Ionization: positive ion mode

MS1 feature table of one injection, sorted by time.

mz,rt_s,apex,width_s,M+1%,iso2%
158.006,838,6.1e0,3,-,-
112.961,838,5.1e0,4,-,-
634.646,838,3.0e0,4,-,-
663.479,839,1.0e1,3,-,-
614.485,839,9.1e0,3,-,-
114.019,839,7.1e0,4,-,-
224.991,839,8.1e0,7,-,-
835.624,840,4.1e0,2,-,-
101.967,840,6.8e0,4,-,-
103.965,841,5.1e0,4,-,-
274.861,841,9.7e0,5,-,-
377.334,842,7.1e0,6,-,-
140.468,842,4.1e0,5,-,-
488.368,842,3.0e0,5,-,-
256.922,843,1.5e1,5,-,-
101.013,843,1.4e1,18,-,-
112.967,843,6.1e0,6,-,-
159.971,843,5.1e0,6,-,-
165.992,843,1.9e1,3,-,-
149.030,843,6.1e0,5,-,-
145.957,844,2.4e1,9,-,-
648.645,844,4.1e0,5,-,-
117.963,845,5.1e0,5,-,-
241.887,845,2.2e1,7,-,-
751.524,845,1.0e1,6,-,-
102.036,845,4.1e0,8,-,-
284.916,846,2.4e1,5,-,-
223.994,846,2.1e1,4,-,-
158.964,846,1.7e1,5,-,-
125.968,846,7.7e0,6,-,-
128.950,847,6.1e0,7,-,-
553.466,847,6.1e0,3,-,-
144.985,848,1.4e1,6,-,-
274.866,848,5.1e0,4,-,-
751.541,848,9.1e0,9,-,-
702.535,849,1.3e1,4,-,-
114.018,849,9.7e0,6,-,-
101.008,849,7.1e0,5,-,-
540.184,849,5.1e0,7,-,-
284.923,850,2.7e1,4,-,-
539.191,850,2.2e1,2,-,-
144.987,850,1.5e1,10,-,-
153.957,850,7.1e0,5,-,-
490.443,850,3.0e0,3,-,-
448.259,850,1.9e1,7,-,-
271.095,851,9.1e0,3,-,-
117.960,851,9.1e0,5,-,-
102.133,851,8.5e0,7,-,-
538.529,851,6.1e0,5,-,-
145.961,852,2.5e1,2,-,-
505.266,852,1.9e1,3,-,-
466.426,852,1.0e1,7,-,-
178.995,852,8.7e0,10,-,-
159.975,852,6.1e0,4,-,-
746.576,853,6.1e0,4,-,-
140.956,853,8.3e0,9,-,-
311.267,854,2.4e1,10,-,-
284.911,854,2.4e1,5,-,-
540.203,854,1.1e1,4,-,-
101.070,855,2.1e1,5,-,-
154.973,855,1.2e1,4,-,-
541.208,855,1.0e1,5,-,-
378.371,855,7.1e0,4,-,-
598.493,856,5.1e0,4,-,-
167.994,856,5.1e0,4,-,-
270.105,856,2.4e1,17,-,-
244.893,856,1.0e1,11,-,-
614.504,856,1.0e1,7,-,-
115.967,857,2.3e1,6,-,-
142.998,857,1.6e1,5,-,-
117.965,857,1.4e1,5,-,-
526.442,857,1.3e1,8,-,-
100.967,857,1.2e1,3,-,-
539.198,857,3.2e1,9,-,-
443.340,857,2.1e1,5,-,-
578.573,857,8.1e0,4,-,-
153.970,857,6.1e0,5,-,-
571.498,858,6.1e0,5,-,-
167.989,859,7.1e0,5,-,-
101.073,860,1.7e1,4,-,-
100.013,860,1.9e1,24,-,-
271.104,860,1.3e1,3,-,-
154.968,861,1.0e1,5,-,-
686.548,861,4.1e0,4,-,-
141.962,861,3.1e1,5,-,-
113.968,861,1.2e1,5,-,-
114.017,861,9.1e0,8,-,-
311.265,862,2.2e1,9,-,-
548.517,862,6.1e0,4,-,-
466.264,862,1.9e1,6,-,-
117.966,862,1.0e1,6,-,-
115.964,863,2.0e1,4,-,-
145.960,863,2.9e1,7,-,-
101.008,864,1.0e1,6,-,-
480.465,864,9.1e0,6,-,-
531.400,864,8.1e0,6,-,-
101.014,864,1.2e1,11,-,-
137.964,864,8.1e0,5,-,-
541.201,865,1.9e1,4,-,-
566.563,865,8.1e0,4,-,-
539.207,865,1.9e1,5,-,-
448.270,865,1.8e1,3,-,-
125.973,866,8.1e0,4,-,-
138.982,866,1.4e1,6,-,-
466.441,866,9.1e0,8,-,-
602.565,866,6.1e0,4,-,-
406.303,866,6.1e0,4,-,-
101.073,867,2.3e1,3,-,-
286.915,867,1.0e1,5,-,-
109.527,867,5.1e0,3,-,-
111.980,867,4.5e0,4,-,-
101.965,867,8.1e0,6,-,-
146.984,867,7.1e0,4,-,-
662.647,867,5.1e0,4,-,-
589.573,867,5.1e0,4,-,-
245.886,868,3.1e1,6,-,-
100.014,868,2.0e1,7,-,-
313.907,868,6.1e0,4,-,-
450.399,868,5.1e0,3,-,-
536.531,869,1.0e1,8,-,-
506.256,869,6.1e0,8,-,-
538.172,869,2.6e0,5,-,-
117.961,869,1.3e1,3,-,-
715.187,869,7.1e0,4,-,-
507.283,870,1.0e1,4,-,-
551.551,870,4.1e0,3,-,-
186.984,870,3.7e1,6,-,-
102.130,870,1.1e1,9,-,-
576.558,870,7.1e0,7,-,-
634.623,872,1.1e1,5,-,-
125.976,872,1.0e1,3,-,-
311.259,872,2.0e1,6,-,-
158.970,872,1.6e1,5,-,-
186.979,873,3.4e1,4,-,-
448.265,873,1.9e1,8,-,-
224.995,873,7.1e0,7,-,-
507.296,873,5.1e0,6,-,-
182.965,874,3.6e1,10,-,-
114.015,874,1.3e1,9,-,-
100.960,874,1.1e1,13,-,-
304.974,874,6.1e0,6,-,-
110.019,874,1.8e1,15,-,-
101.508,874,1.0e1,3,-,-
178.996,874,5.1e0,8,-,-
485.285,875,1.1e1,4,-,-
507.266,875,1.4e1,6,-,-
636.679,875,1.2e1,4,-,-
487.352,875,7.1e0,4,-,-
256.269,876,3.3e1,7,-,-
291.900,876,5.1e0,4,-,-
112.086,876,4.1e0,4,-,-
223.992,876,3.2e1,3,-,-
538.528,876,1.2e1,5,-,-
270.102,877,2.2e1,2,-,-
687.129,877,6.1e0,3,-,-
302.985,877,9.2e0,7,-,-
101.972,878,7.1e0,3,-,-
145.955,878,2.5e1,4,-,-
448.252,878,1.3e1,3,-,-
662.683,878,6.1e0,6,-,-
654.351,879,2.5e1,4,-,-
594.595,879,8.9e0,4,-,-
146.981,879,7.1e0,6,-,-
546.521,879,4.8e0,5,-,-
111.617,879,3.0e0,4,-,-
610.641,879,1.4e1,2,-,-
449.266,879,1.1e1,6,-,-
636.316,879,9.1e0,6,78,-
524.545,879,8.1e0,4,-,-
632.617,879,7.1e0,8,-,-
223.997,880,2.5e1,5,-,-
496.502,880,1.4e1,4,-,-
286.902,880,1.2e1,8,-,-
311.261,880,1.8e1,4,-,-
270.093,880,1.7e1,4,-,-
367.637,880,1.1e1,4,-,-
314.279,880,8.0e0,3,-,-
506.262,880,5.1e0,4,-,-
100.011,881,2.1e1,5,-,-
686.678,881,4.1e0,4,-,-
592.584,881,1.0e1,3,-,-
466.282,882,1.7e1,5,-,-
552.551,882,1.3e1,4,-,-
650.662,882,8.1e0,5,-,-
602.569,882,1.0e1,6,-,-
101.016,882,8.1e0,5,-,-
494.816,882,6.1e0,5,-,-
524.533,883,6.9e0,5,-,-
101.968,883,5.5e0,2,-,-
186.984,883,3.3e1,10,-,-
145.962,883,2.7e1,6,-,-
539.529,883,8.1e0,6,-,-
117.965,884,8.1e0,7,-,-
101.011,884,1.4e1,4,-,-
102.133,884,1.3e1,5,-,-
293.888,884,6.9e0,4,-,-
144.984,885,1.8e1,10,-,-
302.982,885,1.0e1,3,-,-
125.971,885,5.1e0,5,-,-
110.978,885,4.5e0,5,-,-
301.152,885,4.1e0,6,-,-
506.486,885,1.3e1,5,-,-
112.084,885,4.6e0,5,-,-
593.564,885,4.1e0,3,-,-
182.193,886,1.0e1,5,-,-
574.539,886,9.1e0,3,-,-
245.886,887,3.7e1,6,-,-
505.253,887,2.1e1,7,-,-
448.270,887,1.5e1,3,-,-
520.473,887,1.2e1,6,-,-
623.640,887,9.1e0,8,-,-
484.500,887,7.1e0,10,-,-
487.385,887,5.1e0,6,-,-
466.257,888,1.7e1,3,-,-
188.977,888,4.1e0,6,-,-
526.419,888,9.1e0,4,-,-
493.464,888,8.1e0,7,-,-
145.959,889,2.4e1,4,-,-
508.498,889,1.1e1,4,-,-
560.556,889,6.1e0,5,-,-
453.784,889,1.5e1,2,-,-
101.075,890,2.6e1,5,-,-
156.988,890,1.5e1,6,-,-
142.994,891,2.8e1,6,-,-
567.581,891,9.1e0,6,-,-
124.963,891,8.1e0,5,-,-
540.216,891,6.1e0,4,-,-
618.594,891,1.6e1,4,-,-
482.461,891,1.4e1,4,-,-
634.649,891,1.1e1,3,-,-
128.957,891,8.1e0,4,-,-
187.978,891,7.1e0,5,-,-
718.710,891,5.1e0,5,-,-
101.507,892,1.9e1,4,-,-
101.964,892,7.1e0,3,-,-
688.636,892,4.1e0,5,-,-
144.983,893,2.8e1,6,-,-
160.989,893,7.1e0,5,-,-
592.587,893,1.4e1,4,-,-
492.454,893,1.0e1,4,-,-
541.207,894,1.9e1,8,-,-
288.916,894,8.8e0,3,-,-
553.566,894,8.0e0,3,-,-
534.507,895,1.7e1,8,-,-
620.610,895,1.4e1,3,-,-
125.972,895,6.1e0,4,-,-
552.548,895,1.7e1,3,-,-
508.494,895,1.6e1,4,-,-
338.350,895,1.5e1,3,-,-
137.967,895,1.5e1,6,-,-
634.625,895,1.5e1,5,-,-
644.632,895,1.1e1,6,-,-
658.509,895,4.1e0,4,-,-
580.589,896,2.1e1,6,-,-
113.524,896,7.1e0,4,-,-
565.562,896,6.1e0,5,-,-
241.888,896,2.5e1,4,-,-
524.530,896,1.6e1,7,-,-
520.487,896,1.3e1,7,-,-
639.153,896,1.2e1,9,-,-
102.131,896,1.2e1,8,-,-
447.259,897,3.3e1,4,-,-
494.472,897,1.7e1,3,-,-
100.963,897,1.3e1,4,-,-
588.558,897,1.2e1,4,-,-
636.631,898,7.1e0,2,-,-
704.694,898,5.1e0,4,-,-
532.489,898,1.6e1,6,-,-
183.963,898,8.1e0,5,-,-
638.669,899,8.1e0,6,-,-
632.616,899,1.5e1,4,-,-
270.101,899,1.1e1,2,-,-
113.517,899,8.9e0,5,-,-
609.622,900,1.6e1,4,-,-
114.017,900,1.5e1,8,-,-
247.892,900,1.2e1,3,-,-
102.509,900,1.2e1,4,-,-
527.534,900,6.1e0,5,-,-
256.926,900,2.4e1,5,-,-
117.965,900,2.0e1,6,-,-
482.483,900,1.4e1,6,-,-
637.305,900,1.3e1,4,-,-
258.919,900,1.3e1,5,-,-
550.546,901,1.9e1,5,-,-
578.569,901,1.6e1,7,-,-
480.457,901,1.3e1,5,-,-
620.602,901,1.1e1,3,-,-
101.969,901,1.0e1,4,-,-
486.497,901,7.1e0,2,-,-
576.556,901,1.4e1,6,-,-
496.497,901,1.3e1,5,-,-
647.662,901,6.1e0,4,-,-
636.646,902,1.8e1,4,-,-
167.997,902,1.3e1,4,-,-
282.286,902,1.1e1,6,-,-
110.021,902,2.3e1,10,-,-
634.646,902,1.8e1,4,-,-
607.607,902,1.0e1,3,-,-
241.892,903,2.6e1,3,-,-
550.535,903,2.1e1,5,43,-
453.797,903,2.1e1,5,-,-
546.509,903,1.9e1,8,-,-
101.972,903,1.6e1,3,-,-
137.973,903,1.5e1,9,-,-
103.962,903,1.1e1,5,-,-
114.020,903,3.6e1,5,-,-
142.993,903,3.5e1,27,-,-
572.525,903,1.5e1,4,-,-
539.196,904,1.6e1,2,-,-
282.293,904,8.1e0,5,-,-
631.619,904,8.1e0,6,-,-
156.995,904,1.4e1,5,-,-
111.855,904,7.1e0,4,-,-
569.587,904,7.1e0,4,-,-
286.910,905,2.4e1,9,-,-
524.525,905,2.2e1,6,-,-
244.897,905,2.2e1,4,-,-
110.017,905,2.0e1,4,-,-
494.813,905,1.7e1,8,-,-
690.695,905,1.2e1,4,-,-
676.697,905,1.0e1,5,-,-
580.579,906,2.1e1,4,-,-
560.510,906,1.6e1,7,-,-
103.966,906,1.0e1,4,-,-
672.640,906,6.1e0,4,-,-
540.545,907,1.7e1,7,-,-
658.645,907,1.1e1,5,-,-
523.515,907,1.0e1,5,-,-
102.010,907,6.1e0,7,-,-
138.981,907,3.2e1,16,-,-
158.968,907,1.8e1,7,-,-
592.585,907,1.6e1,3,-,-
498.520,907,1.3e1,3,-,-
484.486,907,1.1e1,3,-,-
613.560,907,9.1e0,4,-,-
588.548,907,8.1e0,4,-,-
109.520,907,7.1e0,4,-,-
241.889,908,2.5e1,12,-,-
156.989,908,1.8e1,7,-,-
154.971,908,1.2e1,4,-,-
715.178,908,9.7e0,6,-,-
339.347,908,8.1e0,4,-,-
578.574,908,2.2e1,6,-,-
102.130,908,1.5e1,6,-,-
178.991,908,1.4e1,4,-,-
629.596,908,8.5e0,6,-,-
147.947,908,7.7e0,3,-,-
111.469,908,5.3e0,5,-,-
146.983,909,2.8e1,21,-,-
604.602,909,1.7e1,5,-,-
637.303,909,1.0e1,7,-,-
102.510,909,9.6e0,8,-,-
567.587,909,1.4e1,5,-,-
602.581,909,1.2e1,6,-,-
928.256,909,8.1e0,5,-,-
574.543,910,2.1e1,3,-,-
183.966,910,1.7e1,5,-,-
536.521,910,2.2e1,3,-,-
634.632,910,2.0e1,6,-,-
566.578,910,2.0e1,4,-,-
113.519,910,1.6e1,20,-,-
112.712,910,5.2e0,4,-,-
100.105,910,4.1e0,4,-,-
137.970,911,1.4e1,4,-,-
547.500,911,9.1e0,4,-,-
524.517,911,2.5e1,7,-,-
110.022,911,2.5e1,9,-,-
114.021,911,1.9e1,5,-,-
111.281,911,1.2e1,11,-,-
465.257,911,6.1e0,5,-,-
110.021,912,2.5e1,23,-,-
554.580,912,1.9e1,4,-,-
468.450,912,1.2e1,5,-,-
588.555,912,1.7e1,4,-,-
103.960,912,1.5e1,11,-,-
552.565,913,2.1e1,5,-,-
113.970,913,1.7e1,5,-,-
586.548,913,1.3e1,5,-,-
525.525,913,1.0e1,6,-,-
539.549,913,9.8e0,4,-,-
550.543,913,2.5e1,9,-,-
498.505,913,1.5e1,5,-,-
620.611,914,2.1e1,6,-,-
702.698,914,1.0e1,4,-,-
703.665,914,7.1e0,5,-,-
112.623,914,5.1e0,4,-,-
460.762,914,5.1e0,6,-,-
313.912,914,2.1e1,7,-,-
659.654,914,9.1e0,4,-,-
534.510,915,2.3e1,5,-,-
554.454,915,1.0e1,3,-,-
646.615,915,1.6e1,4,-,-
605.587,915,1.5e1,5,-,-
167.988,915,1.5e1,10,-,-
536.514,916,3.0e1,3,-,-
656.619,916,1.6e1,5,-,-
101.510,916,3.5e1,29,-,-
608.628,916,2.5e1,6,-,-
112.977,916,1.2e1,4,-,-
109.522,916,8.1e0,8,-,-
